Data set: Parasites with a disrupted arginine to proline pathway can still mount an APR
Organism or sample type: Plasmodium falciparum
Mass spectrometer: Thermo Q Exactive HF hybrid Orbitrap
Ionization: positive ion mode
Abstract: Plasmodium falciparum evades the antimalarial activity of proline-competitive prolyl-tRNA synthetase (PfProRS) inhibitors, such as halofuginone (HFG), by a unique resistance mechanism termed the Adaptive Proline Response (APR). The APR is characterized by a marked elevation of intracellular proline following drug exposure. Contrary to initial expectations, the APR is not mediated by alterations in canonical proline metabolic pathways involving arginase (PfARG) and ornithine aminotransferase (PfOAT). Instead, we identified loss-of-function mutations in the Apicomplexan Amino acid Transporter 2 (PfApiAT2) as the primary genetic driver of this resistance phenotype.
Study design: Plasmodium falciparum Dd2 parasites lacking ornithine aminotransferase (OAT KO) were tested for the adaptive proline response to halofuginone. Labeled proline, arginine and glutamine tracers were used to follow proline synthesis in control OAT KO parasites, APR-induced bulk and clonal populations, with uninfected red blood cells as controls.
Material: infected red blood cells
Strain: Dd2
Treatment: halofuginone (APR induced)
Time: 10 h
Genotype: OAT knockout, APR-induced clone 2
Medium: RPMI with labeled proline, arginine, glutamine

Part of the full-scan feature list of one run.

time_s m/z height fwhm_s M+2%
412 774.564 8.7e5 5 -
412 130.159 6.8e5 7 -
412 258.170 6.0e5 5 -
412 728.521 1.7e6 4 -
412 81.618 7.1e5 1 -
412 84.509 5.8e5 1 -
412 78.503 5.1e5 3 -
412 702.506 4.3e5 2 -
413 158.027 1.4e6 2 -
413 141.000 5.3e5 4 -
414 692.521 8.1e5 4 9
414 128.131 7.6e5 1 -
414 143.118 7.0e5 3 -
414 166.086 4.1e5 1 -
414 196.170 2.6e6 4 -
414 158.027 1.6e6 2 -
414 100.076 2.5e6 6 -
414 127.125 5.0e5 1 -
415 124.087 3.2e6 4 -
415 175.140 1.9e6 1 -
415 187.225 9.4e5 7 -
415 196.170 2.7e6 1 -
415 776.579 8.3e5 5 -
415 778.595 4.7e5 3 9
415 198.185 3.5e6 3 -
415 138.128 3.4e6 2 -
415 678.506 1.4e6 3 10
416 175.140 2.9e6 1 -
416 120.081 3.8e5 3 -
416 196.170 2.6e6 2 -
416 166.086 1.3e6 3 -
416 218.100 8.3e5 2 -
417 198.185 3.6e6 1 -
417 100.076 2.5e6 3 -
417 127.125 1.8e6 3 -
417 172.133 4.1e5 12 -
417 166.086 8.4e5 1 -
417 130.159 5.5e5 2 -
418 231.116 4.7e5 39 -
419 250.180 4.2e5 5 -
419 130.159 6.0e5 2 -
419 196.170 2.6e6 4 -
419 100.076 2.5e6 2 -
420 198.185 3.5e6 4 1
420 101.071 1.4e6 7 -
420 195.088 4.7e5 12 -
420 231.170 4.2e5 4 -
420 102.128 6.4e5 6 -
420 74.096 1.8e6 8 -
420 146.165 7.3e5 1 -
421 100.076 2.4e6 2 -
421 124.087 2.0e6 3 -
422 130.159 5.9e5 2 -
422 198.185 3.4e6 1 -
422 196.170 2.6e6 2 -
422 182.081 1.0e6 2 -
422 146.165 9.1e5 2 -
422 102.128 6.7e5 1 -
422 195.088 4.7e5 5 -
422 194.116 4.5e5 1 -
422 124.087 2.7e6 1 -
422 74.096 2.0e6 1 -
422 101.071 1.3e6 5 -
422 118.065 5.0e5 5 -
423 124.087 2.8e6 3 -
423 182.081 1.0e6 2 -
423 704.485 5.4e5 6 -
423 144.982 4.8e5 1 -
423 194.115 4.4e5 12 -
423 146.165 9.7e5 4 -
423 279.093 7.5e5 17 -
423 102.128 6.7e5 1 -
423 130.159 5.6e5 6 -
423 152.107 4.0e5 1 -
423 198.185 3.5e6 3 1
423 644.425 4.9e5 4 7
424 74.096 2.3e6 3 -
424 144.982 5.2e5 7 -
424 141.000 4.0e5 1 -
425 141.000 4.7e5 3 -
425 174.137 1.4e6 4 -
425 187.225 9.3e5 1 -
425 138.128 6.3e5 5 -
425 152.107 6.3e5 3 -
425 74.096 2.3e6 3 -
426 198.185 3.5e6 2 -
426 196.170 2.7e6 5 -
426 100.076 2.4e6 1 -
427 74.096 2.2e6 1 -
427 100.076 2.3e6 2 -
427 158.027 1.6e6 4 -
427 141.000 5.3e5 2 -
427 172.133 3.8e5 3 -
428 90.091 4.4e5 4 -
428 74.096 2.4e6 1 -
428 184.073 9.8e5 5 -
428 102.128 7.5e5 6 -
428 700.452 7.0e5 4 6
429 198.185 3.4e6 3 -
429 678.469 2.9e6 4 8
429 100.076 2.4e6 4 -
429 187.225 8.3e5 1 -
429 132.102 1.6e6 1 -
429 694.464 3.9e5 4 -
430 787.668 1.4e6 4 12
430 100.076 2.2e6 2 -
430 676.453 1.7e6 5 -
430 785.652 8.5e5 4 -
430 102.128 6.9e5 3 -
430 130.159 5.0e5 2 -
430 698.436 4.0e5 4 -
431 198.185 3.3e6 1 -
431 158.027 1.1e6 1 -
431 86.096 1.1e6 4 -
431 146.165 9.7e5 5 -
431 132.102 3.5e6 3 -
431 74.096 3.4e6 3 -
432 100.076 2.3e6 2 -
432 132.102 2.4e6 2 -
432 158.027 1.3e6 2 -
432 118.065 5.0e5 4 -
432 141.000 4.8e5 7 -
432 198.185 3.3e6 1 -
432 100.076 2.4e6 2 -
432 144.982 4.2e5 3 -
432 196.170 2.6e6 1 -
433 102.128 7.5e5 2 -
433 130.159 5.5e5 5 -
433 664.454 8.2e5 6 -
434 187.225 8.6e5 3 -
434 196.170 2.6e6 2 -
434 158.027 1.2e6 2 -
434 198.185 3.6e6 5 -
434 118.065 5.3e5 1 -
434 144.982 4.3e5 1 -
434 194.115 4.2e5 2 -
435 279.093 7.9e5 12 -
435 158.027 1.4e6 1 -
436 141.000 5.1e5 2 -
436 118.065 4.4e5 1 -
436 100.076 2.4e6 2 -
436 187.225 8.4e5 1 -
436 174.136 3.7e5 2 -
436 666.433 1.2e6 4 7
436 146.165 1.1e6 2 -
436 102.128 7.7e5 1 -
436 144.982 4.4e5 2 -
436 172.133 3.8e5 7 -
437 100.076 2.4e6 1 -
437 672.421 9.3e5 5 -
437 318.167 6.3e5 22 -
437 194.115 4.3e5 2 -
437 158.027 1.3e6 2 -
437 216.085 7.9e5 2 -
437 141.000 5.0e5 1 -
437 118.065 4.8e5 2 -
437 731.605 1.6e6 4 -
437 705.590 8.9e5 4 -
438 132.102 1.7e6 2 -
438 102.128 7.8e5 3 -
438 729.590 6.8e5 4 -
438 198.185 3.3e6 1 -
438 196.170 2.6e6 1 -
438 86.096 8.7e5 1 -
438 302.196 3.7e5 6 -
439 100.076 2.3e6 3 -
439 132.102 1.9e6 3 -
439 216.085 7.7e5 2 -
439 118.065 4.5e5 3 -
439 141.000 4.3e5 2 -
439 279.093 7.5e5 6 -
440 196.170 2.6e6 5 -
440 187.225 8.7e5 1 -
440 260.124 3.8e5 4 -
440 144.982 4.0e5 2 -
441 74.096 3.6e6 1 -
441 158.027 1.2e6 3 -
441 141.000 4.6e5 2 -
441 100.076 2.3e6 1 -
441 102.128 7.0e5 1 -
441 78.173 6.6e5 2 -
442 184.073 1.3e6 3 -
442 118.065 4.7e5 5 -
442 636.422 2.3e6 4 7
442 102.128 7.0e5 2 -
442 78.173 7.0e5 3 -
442 658.405 5.7e5 5 7
442 78.174 4.0e5 2 -
442 100.076 2.3e6 2 -
442 146.165 8.7e5 2 -
443 198.185 3.2e6 2 -
443 701.558 1.7e6 3 -
443 86.096 9.3e5 5 -
443 158.027 9.7e5 2 -
443 74.096 3.4e6 2 -
443 104.107 6.8e5 3 -
443 100.076 2.2e6 2 -
443 104.107 6.3e5 1 -
443 622.407 4.6e5 3 8
443 199.189 4.6e5 3 -
